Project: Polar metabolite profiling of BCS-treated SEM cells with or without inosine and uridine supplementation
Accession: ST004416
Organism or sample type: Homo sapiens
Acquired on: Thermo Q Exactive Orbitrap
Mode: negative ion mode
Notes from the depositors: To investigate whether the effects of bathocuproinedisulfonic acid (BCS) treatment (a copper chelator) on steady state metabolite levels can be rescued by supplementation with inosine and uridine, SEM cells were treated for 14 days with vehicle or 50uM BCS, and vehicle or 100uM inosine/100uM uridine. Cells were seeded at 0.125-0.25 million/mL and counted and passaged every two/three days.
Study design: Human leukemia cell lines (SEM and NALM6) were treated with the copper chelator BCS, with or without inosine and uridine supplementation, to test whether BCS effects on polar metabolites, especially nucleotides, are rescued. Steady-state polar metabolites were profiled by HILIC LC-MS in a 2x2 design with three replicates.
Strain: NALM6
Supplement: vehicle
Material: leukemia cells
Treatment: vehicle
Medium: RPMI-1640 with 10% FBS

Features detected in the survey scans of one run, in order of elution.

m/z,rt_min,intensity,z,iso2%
174.014,7.08,1.1e6,1,-
134.990,7.08,6.2e5,-,-
135.074,7.08,5.0e5,-,-
163.083,7.08,4.8e5,-,-
166.016,7.08,3.5e5,-,-
247.027,7.08,2.6e5,-,-
362.053,7.08,2.3e5,-,-
306.906,7.08,2.3e5,-,-
353.037,7.08,2.2e5,-,-
103.033,7.08,1.8e5,-,-
112.005,7.08,1.6e5,-,-
163.079,7.10,4.6e5,-,-
90.028,7.10,1.8e5,-,-
306.902,7.10,1.8e5,-,-
325.095,7.10,1.4e5,-,-
397.008,7.12,1.8e5,-,-
368.966,7.12,1.8e5,-,-
364.056,7.12,1.3e5,-,-
181.073,7.13,1.2e6,-,-
135.037,7.13,7.1e5,-,-
393.981,7.13,2.1e5,-,-
336.327,7.13,1.6e5,-,-
102.977,7.13,1.4e5,-,-
128.984,7.15,4.4e5,-,-
189.022,7.15,2.5e5,-,-
323.026,7.15,2.4e5,-,-
379.088,7.15,1.9e5,-,-
112.014,7.15,1.8e5,-,-
185.046,7.15,1.6e5,-,-
163.042,7.15,1.3e5,-,-
174.042,7.17,1.8e6,1,-
80.965,7.17,1.2e6,-,-
367.988,7.17,5.1e5,-,-
76.970,7.17,3.5e5,-,-
101.005,7.17,3.3e5,-,-
353.090,7.17,2.3e5,-,-
256.236,7.17,2.0e5,-,-
239.004,7.17,1.9e5,-,-
187.098,7.17,1.1e5,-,-
73.029,7.19,2.2e5,-,-
169.015,7.19,1.4e5,-,-
153.994,7.19,1.2e5,-,-
100.040,7.21,3.1e5,-,-
275.002,7.21,2.8e5,-,-
153.021,7.21,1.8e5,-,-
109.042,7.21,1.7e5,-,-
302.052,7.21,1.6e5,-,-
91.022,7.21,1.3e5,-,-
157.088,7.21,9.0e4,-,-
297.883,7.23,2.5e5,-,-
123.903,7.23,2.2e5,-,-
376.050,7.23,1.8e5,-,-
330.021,7.23,1.5e5,-,-
171.140,7.23,1.4e5,-,-
100.987,7.23,1.3e5,-,-
339.038,7.23,1.3e5,-,-
193.009,7.23,1.3e5,-,-
102.028,7.23,1.2e5,-,-
215.978,7.23,1.2e5,-,-
98.743,7.23,6.9e4,-,-
133.016,7.25,4.5e5,-,-
116.984,7.25,3.2e5,-,-
295.885,7.25,2.5e5,-,-
81.046,7.25,2.0e5,-,-
341.975,7.25,1.6e5,-,-
137.026,7.25,1.6e5,-,-
391.088,7.25,1.2e5,-,-
198.005,7.25,1.2e5,-,-
152.982,7.25,1.1e5,-,-
343.052,7.27,9.7e5,-,-
160.026,7.27,3.5e5,-,-
331.029,7.27,3.1e5,-,-
141.021,7.27,3.0e5,-,-
142.016,7.27,2.2e5,-,-
340.203,7.27,2.0e5,-,-
163.083,7.27,1.9e5,-,-
315.057,7.27,1.4e5,-,-
82.030,7.27,1.2e5,-,-
216.052,7.27,1.0e5,-,-
166.055,7.29,3.5e5,-,-
334.057,7.29,2.0e5,-,-
165.021,7.29,1.7e5,-,-
202.037,7.29,1.4e5,-,-
323.043,7.31,1.5e6,1,-
281.051,7.31,1.2e6,-,-
350.042,7.31,6.7e5,-,-
144.969,7.31,5.7e5,-,-
322.047,7.31,3.8e5,-,-
382.052,7.31,3.3e5,-,-
350.053,7.31,2.6e5,-,-
331.067,7.31,2.0e5,-,-
379.007,7.31,1.9e5,-,-
497.024,7.31,1.6e5,-,-
367.014,7.31,1.4e5,-,-
115.078,7.31,1.2e5,-,-
411.094,7.31,1.1e5,-,-
140.037,7.31,1.0e5,-,-
71.014,7.33,1.6e6,-,-
375.998,7.33,3.5e5,-,-
367.033,7.33,3.5e5,-,-
114.021,7.33,2.4e5,-,-
207.051,7.33,2.3e5,-,-
457.190,7.33,8.3e4,-,-
181.027,7.33,8.1e4,-,-
285.025,7.35,2.5e5,-,-
198.987,7.35,2.0e5,-,-
140.000,7.35,1.1e5,-,-
260.981,7.35,8.9e4,-,-
145.004,7.37,5.6e5,-,-
354.057,7.37,2.7e5,-,-
84.009,7.37,1.2e5,-,-
184.980,7.39,2.0e5,-,-
74.025,7.39,1.7e5,-,-
349.022,7.39,1.5e5,-,-
471.205,7.39,1.3e5,-,-
96.960,7.39,1.2e5,-,-
380.052,7.40,6.4e5,-,-
288.041,7.40,4.6e5,-,-
197.023,7.40,4.2e5,-,-
397.043,7.40,2.0e5,-,-
131.025,7.40,1.3e5,-,-
90.028,7.40,1.2e5,-,-
320.062,7.40,1.1e5,-,-
289.037,7.42,1.6e6,1,-
318.096,7.42,1.2e6,1,-
379.032,7.42,7.9e5,-,-
256.096,7.42,5.6e5,-,-
316.036,7.42,5.1e5,-,-
333.027,7.42,4.8e5,-,-
421.043,7.42,3.0e5,-,-
391.069,7.42,2.9e5,-,-
305.032,7.42,2.9e5,-,-
313.017,7.42,1.6e5,-,-
419.065,7.42,1.5e5,-,-
238.979,7.42,1.4e5,-,-
392.052,7.42,1.0e5,-,-
420.127,7.44,4.8e5,-,-
438.093,7.44,3.0e5,-,-
171.008,7.46,1.7e6,-,-
145.002,7.46,4.1e5,-,-
373.078,7.46,2.7e5,-,-
346.031,7.46,2.6e5,-,-
214.986,7.46,2.1e5,-,-
401.109,7.46,1.4e5,-,-
267.072,7.48,2.0e5,-,-
220.984,7.48,1.9e5,-,-
408.047,7.48,1.8e5,-,-
204.970,7.48,1.6e5,-,-
134.047,7.48,1.4e5,-,-
118.016,7.48,1.3e5,-,-
344.031,7.50,6.9e5,-,-
439.148,7.50,6.9e5,-,-
145.031,7.50,6.9e5,-,-
86.000,7.50,3.7e5,-,-
202.974,7.50,3.5e5,-,-
308.099,7.50,3.4e5,-,-
432.127,7.50,3.2e5,-,-
422.996,7.50,2.5e5,-,-
406.044,7.50,1.6e5,-,-
130.052,7.52,1.6e6,-,-
347.043,7.52,1.6e6,-,-
145.027,7.52,8.9e5,-,-
402.117,7.52,8.0e5,-,-
305.015,7.52,5.2e5,-,-
378.036,7.52,2.7e5,-,-
361.022,7.52,2.6e5,-,-
178.993,7.52,2.2e5,-,-
465.069,7.52,1.7e5,-,-
282.055,7.52,1.5e5,-,-
145.006,7.54,1.0e6,-,-
299.021,7.54,2.3e5,-,-
395.083,7.54,2.0e5,-,-
664.118,7.56,1.1e6,-,-
409.043,7.56,6.7e5,-,-
179.021,7.56,2.0e5,-,-
232.984,7.56,1.8e5,-,-
380.064,7.58,5.2e5,-,-
158.995,7.60,6.9e5,-,-
92.928,7.60,6.8e5,-,-
395.064,7.60,3.3e5,-,-
134.866,7.62,6.0e5,-,-
371.047,7.62,4.3e5,-,-
367.068,7.62,2.6e5,-,-
390.048,7.62,2.5e5,-,-
167.990,7.62,2.5e5,-,-
214.013,7.62,2.1e5,-,-
294.069,7.63,1.6e6,-,-
216.994,7.63,1.5e6,-,-
196.986,7.63,9.3e5,-,-
329.032,7.63,8.7e5,-,-
83.014,7.63,8.5e5,-,-
130.063,7.63,7.4e5,-,-
318.051,7.63,7.1e5,-,-
231.063,7.63,5.2e5,-,-
320.051,7.63,4.5e5,-,-
293.075,7.63,4.4e5,-,-
222.992,7.63,3.8e5,-,-
170.011,7.63,2.9e5,-,-
247.046,7.65,1.0e6,-,-
219.051,7.65,9.1e5,-,-
319.031,7.65,7.1e5,-,-
178.976,7.65,3.6e5,-,-
396.970,7.65,3.5e5,-,-
379.007,7.65,2.4e5,-,-
217.036,7.67,5.6e5,-,-
401.057,7.67,5.5e5,-,-
145.036,7.67,5.3e5,-,-
367.973,7.67,2.3e5,-,-
118.052,7.69,1.4e6,-,-
391.088,7.69,1.1e6,-,-
75.009,7.69,1.1e6,-,-
244.023,7.69,9.6e5,-,-
215.033,7.69,8.4e5,-,-
86.001,7.69,6.3e5,-,-
123.063,7.69,5.4e5,-,-
578.948,7.69,4.0e5,-,-
165.097,7.69,4.0e5,-,-
198.984,7.69,3.9e5,-,-
152.997,7.69,3.7e5,-,-
217.031,7.69,3.0e5,-,-
183.014,7.69,2.9e5,-,-
226.018,7.69,2.8e5,-,-
285.025,7.69,2.0e5,-,-
277.056,7.71,1.4e6,-,-
201.041,7.71,8.2e5,-,-
369.085,7.71,6.6e5,-,-
228.010,7.71,6.4e5,-,-
275.041,7.71,6.1e5,-,-
305.051,7.71,6.1e5,-,-
175.009,7.71,4.4e5,-,-
223.046,7.71,3.3e5,-,-
173.014,7.71,3.0e5,-,-
137.036,7.71,2.8e5,-,-
177.041,7.71,2.5e5,-,-
174.965,7.73,1.5e6,-,-
357.067,7.73,1.5e6,-,-
75.009,7.73,1.0e6,-,-
215.057,7.73,8.4e5,-,-
160.993,7.73,8.2e5,-,-
155.036,7.73,7.4e5,-,-
124.989,7.73,5.6e5,-,-
94.925,7.73,5.4e5,-,-
237.062,7.73,5.2e5,-,-
201.052,7.73,4.1e5,-,-
201.018,7.73,3.7e5,-,-
291.072,7.73,3.3e5,-,-
278.002,7.73,3.1e5,-,-
586.993,7.73,3.1e5,-,-
199.026,7.73,3.0e5,-,-
134.896,7.73,2.9e5,-,-
356.056,7.73,2.8e5,-,-
245.007,7.73,2.1e5,-,-
278.998,7.75,1.5e6,-,-
308.067,7.75,1.4e6,-,-
175.015,7.75,1.3e6,-,-
340.060,7.75,7.2e5,-,-
382.965,7.75,5.1e5,-,-
207.051,7.75,4.2e5,-,-
371.083,7.75,3.9e5,-,-
153.020,7.75,2.2e5,-,-
175.038,7.77,8.2e5,-,-
125.026,7.77,7.2e5,-,-
175.011,7.77,6.7e5,-,-
183.007,7.77,6.4e5,-,-
174.962,7.77,5.9e5,-,-
144.967,7.77,5.8e5,-,-
322.050,7.77,4.5e5,-,-
187.026,7.77,3.6e5,-,-
426.937,7.77,3.2e5,-,-
179.020,7.77,2.8e5,-,-
160.843,7.77,2.7e5,-,-
246.020,7.77,2.3e5,-,-
235.046,7.79,1.6e6,-,-
293.051,7.79,5.3e5,-,-
229.000,7.79,5.3e5,-,-
233.067,7.79,5.2e5,-,-
175.049,7.79,4.4e5,-,-
193.036,7.79,3.8e5,-,-
253.057,7.79,2.7e5,-,-
383.064,7.81,1.6e6,-,-
348.062,7.81,1.5e6,-,-
310.067,7.81,8.0e5,-,-
132.869,7.81,7.4e5,-,-
263.041,7.81,5.8e5,-,-
700.079,7.81,4.5e5,-,-
451.090,7.81,4.2e5,-,-
351.038,7.81,2.8e5,-,-
223.000,7.81,2.7e5,-,-
423.059,7.81,2.7e5,-,-
124.000,7.81,2.1e5,-,-
136.864,7.81,2.0e5,-,-
499.093,7.81,1.9e5,-,-
256.096,7.81,1.4e5,-,-
402.014,7.83,6.0e5,-,-
382.067,7.83,5.8e5,-,-
381.084,7.83,5.6e5,-,-
396.970,7.83,4.6e5,-,-
249.062,7.83,4.2e5,-,-
465.069,7.83,4.2e5,-,-
138.016,7.83,3.5e5,-,-
276.987,7.83,3.4e5,-,-
438.094,7.83,3.1e5,-,-
382.079,7.83,2.6e5,-,-
409.079,7.83,2.5e5,-,-
364.991,7.83,2.3e5,-,-
308.051,7.83,2.0e5,-,-
363.074,7.83,1.8e5,-,-
255.992,7.84,1.4e6,-,-
346.056,7.84,1.1e6,1,-
439.090,7.84,9.9e5,-,-
432.024,7.84,4.5e5,-,-
212.003,7.84,4.2e5,-,-
254.951,7.84,3.7e5,-,-
495.080,7.84,3.4e5,-,-
291.968,7.84,3.0e5,-,-
322.980,7.84,2.4e5,-,-
308.981,7.84,2.3e5,-,-
92.048,7.84,1.8e5,-,-
137.008,7.84,1.3e5,-,-
199.806,7.86,3.8e5,-,-
226.939,7.86,2.6e5,-,-
224.941,7.86,2.0e5,-,-
198.005,7.86,1.8e5,-,-
278.057,7.86,1.4e5,-,-
85.004,7.86,1.3e5,-,-
152.036,7.86,1.1e5,-,-
441.088,7.88,3.4e5,-,-
421.078,7.88,1.7e5,-,-
153.032,7.88,1.6e5,-,-
142.016,7.88,1.4e5,-,-
505.064,7.88,1.3e5,-,-
84.009,7.88,1.2e5,-,-
116.037,7.88,1.2e5,-,-
362.053,7.88,9.4e4,-,-
139.986,7.90,1.4e6,-,-
197.809,7.90,7.0e5,-,-
419.064,7.90,5.2e5,-,-
407.063,7.90,5.1e5,-,-
331.048,7.90,4.4e5,-,-
256.949,7.90,4.1e5,-,-
123.010,7.90,3.2e5,-,-
272.089,7.90,3.0e5,-,-
110.992,7.90,2.1e5,-,-
333.027,7.90,1.8e5,-,-
379.088,7.90,1.8e5,-,-
407.083,7.90,1.8e5,-,-
418.067,7.90,1.5e5,-,-
483.080,7.90,1.3e5,-,-
341.062,7.90,1.3e5,-,-
215.020,7.90,1.3e5,-,-
383.985,7.92,1.0e6,1,-
381.048,7.92,8.5e5,-,-
563.949,7.92,7.2e5,1,19
195.812,7.92,5.0e5,-,-
379.069,7.92,4.9e5,-,-
389.053,7.92,3.3e5,-,-
108.013,7.92,3.0e5,-,-
272.944,7.92,2.6e5,-,-
270.946,7.92,2.6e5,-,-
513.090,7.92,2.2e5,-,-
95.980,7.92,2.2e5,-,-
318.096,7.92,2.1e5,-,-
297.153,7.92,1.8e5,-,-
378.073,7.92,1.7e5,-,-
277.037,7.92,1.3e5,-,-
86.025,7.92,1.3e5,-,-
464.073,7.92,1.2e5,-,-
81.046,7.92,9.5e4,-,-
461.074,7.94,9.3e5,1,-
698.081,7.94,9.3e5,1,-
145.011,7.94,3.8e5,-,-
417.048,7.94,3.2e5,-,-
122.026,7.94,3.1e5,-,-
114.057,7.94,2.0e5,-,-
467.085,7.94,1.9e5,-,-
160.026,7.94,1.8e5,-,-
129.032,7.94,1.6e5,-,-
540.053,7.96,1.7e6,1,-
576.031,7.96,5.9e5,-,-
377.072,7.96,2.5e5,-,-
578.028,7.96,2.1e5,-,-
109.042,7.96,1.5e5,-,-
334.076,7.98,1.0e6,-,-
167.000,7.98,4.3e5,-,-
275.013,7.98,1.9e5,-,-
395.083,7.98,1.4e5,-,-
73.570,7.98,1.3e5,-,-
112.005,7.98,1.1e5,-,-
408.059,8.00,1.0e6,-,-
445.043,8.00,4.5e5,-,-
173.046,8.00,2.3e5,-,-
335.062,8.02,1.2e6,-,-
201.022,8.02,1.2e6,-,-
449.074,8.02,1.1e6,-,-
346.046,8.02,8.4e5,-,-
232.984,8.02,8.1e5,-,-
127.053,8.02,3.5e5,-,-
250.029,8.02,3.1e5,-,-
259.977,8.02,1.9e5,-,-
391.068,8.02,1.9e5,-,-
